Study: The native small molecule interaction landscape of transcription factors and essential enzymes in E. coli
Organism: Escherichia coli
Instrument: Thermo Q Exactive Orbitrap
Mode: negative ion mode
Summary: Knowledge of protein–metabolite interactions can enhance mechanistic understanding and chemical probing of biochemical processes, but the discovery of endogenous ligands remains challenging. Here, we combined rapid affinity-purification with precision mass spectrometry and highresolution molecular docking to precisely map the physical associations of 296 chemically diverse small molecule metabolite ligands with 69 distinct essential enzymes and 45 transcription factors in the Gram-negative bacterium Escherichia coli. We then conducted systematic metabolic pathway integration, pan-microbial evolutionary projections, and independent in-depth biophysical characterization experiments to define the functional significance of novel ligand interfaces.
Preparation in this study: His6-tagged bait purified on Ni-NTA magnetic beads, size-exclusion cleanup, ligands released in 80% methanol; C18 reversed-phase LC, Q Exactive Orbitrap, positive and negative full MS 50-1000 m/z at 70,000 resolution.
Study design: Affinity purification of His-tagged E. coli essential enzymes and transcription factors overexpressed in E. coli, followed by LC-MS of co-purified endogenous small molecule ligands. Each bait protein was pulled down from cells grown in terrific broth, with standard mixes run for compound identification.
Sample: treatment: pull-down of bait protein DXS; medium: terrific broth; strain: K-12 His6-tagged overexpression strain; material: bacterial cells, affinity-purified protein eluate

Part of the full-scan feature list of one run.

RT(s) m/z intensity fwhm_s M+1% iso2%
535 216.095 1.2e5 38 - -
535 226.071 1.0e5 19 - -
535 389.181 9.7e4 26 - -
536 597.258 1.2e5 14 - -
536 509.242 1.1e5 17 - -
536 194.081 8.2e4 10 - -
537 216.087 1.1e5 31 - -
538 369.155 1.2e5 19 - -
538 185.100 1.1e5 39 - -
538 212.056 9.7e4 7 - -
539 214.024 9.4e4 7 - -
539 158.081 9.0e4 14 - -
542 401.181 1.1e5 30 - -
543 341.124 1.1e5 37 - -
543 429.212 1.1e5 9 - -
543 243.018 1.1e5 20 - -
545 152.985 1.2e5 51 - -
545 433.298 9.7e4 17 - -
545 417.213 9.4e4 8 - -
546 195.102 1.3e5 32 - -
546 373.150 1.0e5 19 - -
547 747.439 1.2e5 12 - -
547 302.985 1.2e5 25 - -
547 514.304 1.2e5 7 - -
547 203.055 1.1e5 56 - -
550 243.051 1.1e5 65 - -
551 271.013 1.1e5 34 - -
551 271.155 1.0e5 12 - -
552 447.260 1.2e5 24 - -
552 297.047 1.1e5 18 - -
553 151.042 1.1e5 27 - -
553 212.056 9.5e4 9 - -
553 315.181 9.2e4 13 - -
554 528.247 1.3e5 31 - -
554 325.129 1.2e5 38 - -
554 369.155 1.0e5 9 - -
554 169.069 9.9e4 16 - -
556 185.100 1.3e5 39 - -
556 149.002 1.2e5 9 - -
556 587.255 1.2e5 15 - -
